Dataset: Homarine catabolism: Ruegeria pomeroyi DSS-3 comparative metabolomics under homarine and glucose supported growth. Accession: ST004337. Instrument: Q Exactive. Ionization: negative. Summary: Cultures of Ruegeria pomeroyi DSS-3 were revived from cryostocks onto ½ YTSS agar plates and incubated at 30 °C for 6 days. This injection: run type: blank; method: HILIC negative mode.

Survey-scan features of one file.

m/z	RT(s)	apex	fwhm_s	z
96.0555	5	3.4e5	5	-
87.0439	5	3.4e5	5	-
115.0753	5	3.1e5	5	-
121.0284	5	3.0e5	6	-
89.0232	5	3.0e5	6	-
126.0298	5	2.8e5	7	-
92.0493	5	2.4e5	21	-
113.0232	5	2.2e5	5	-
198.0225	5	2.1e5	5	-
129.0910	5	1.8e5	5	-
123.0076	5	1.6e5	5	-
157.0862	5	1.3e5	9	-
146.0238	5	1.2e5	5	-
99.0076	5	1.2e5	8	-
63.9913	5	1.1e5	6	-
224.0387	5	1.1e5	5	-
138.0186	5	1.1e5	38	-
139.0389	5	9.5e4	4	-
269.2486	9	3.2e5	6	-
117.0181	9	2.9e5	18	-
61.0006	9	2.6e5	16	-
329.2699	9	2.4e5	4	-
312.2989	9	2.2e5	4	-
112.0505	9	2.1e5	7	-
227.2014	9	2.0e5	16	-
171.1018	9	9.7e4	9	-
167.0568	9	9.6e4	28	-
61.0153	9	6.7e4	9	-
336.3272	10	1.4e5	11	-
88.0392	10	1.2e5	10	-
272.8833	10	1.0e5	17	-
61.0168	10	7.0e4	5	-
248.0798	10	6.8e4	11	-
138.9094	10	7.2e4	9	-
110.0712	10	5.5e4	10	-
61.9981	12	9.4e4	73	-
157.0112	13	5.7e4	60	-
96.9762	14	1.1e5	12	-
112.0392	14	4.1e4	37	-
131.0353	15	1.8e5	8	-
102.0548	15	1.6e5	18	-
172.0621	15	6.1e4	6	-
174.0775	15	4.9e4	6	-
146.0350	15	4.8e4	11	-
123.0665	15	4.8e4	17	-
161.0825	15	4.1e4	11	-
107.0369	15	3.2e4	14	-
67.0289	17	6.4e4	68	-
61.0167	17	4.8e4	5	-
265.1571	17	3.4e4	8	-
84.0191	17	4.2e4	24	-
123.0189	17	4.0e4	13	-
84.0272	17	3.6e4	6	-
100.9449	18	1.4e5	15	-
134.8935	18	7.1e4	4	-
118.0035	18	3.2e4	22	-
76.0028	19	5.1e4	9	-
133.0590	19	3.4e4	7	-
61.0006	22	2.0e5	19	-
102.0548	22	1.2e5	162	-
214.0810	23	1.3e5	9	-
78.9177	24	4.0e4	9	-
61.0267	24	4.0e4	24	-
178.9023	24	3.9e4	7	-
248.0799	24	3.8e4	11	-
148.1122	24	3.4e4	13	-
61.0163	25	6.4e4	10	-
96.9836	25	3.2e4	9	-
250.1447	26	5.4e4	23	-
157.0861	26	3.6e4	24	-
152.0343	26	3.5e4	9	-
200.0937	27	4.4e4	15	-
164.0456	27	4.3e4	10	-
84.0442	27	4.3e4	7	-
151.0615	27	3.6e4	16	-
108.0385	28	3.3e4	9	-
123.0552	29	1.6e5	24	-
162.0777	29	6.5e4	17	-
144.0557	29	6.3e4	6	-
190.0728	29	4.4e4	13	-
89.0133	29	4.2e4	5	-
119.0239	29	4.2e4	29	-
187.0618	29	3.9e4	16	-
211.2770	29	3.2e4	11	-
121.0508	30	1.9e5	16	-
171.0667	30	1.6e5	17	-
186.0777	30	1.3e5	12	-
157.0510	30	9.5e4	23	-
133.0590	30	4.8e4	32	-
202.0728	30	4.0e4	16	-
126.0297	30	3.8e4	11	-
101.0344	30	3.4e4	21	-
162.9591	31	4.7e4	51	-
150.0299	31	3.4e4	5	-
474.2856	32	4.1e4	10	-
133.0396	32	3.8e4	6	-
127.0502	33	8.8e4	25	-
170.9960	33	4.7e4	15	-
121.0031	33	4.3e4	24	-
76.9868	35	9.5e4	8	-
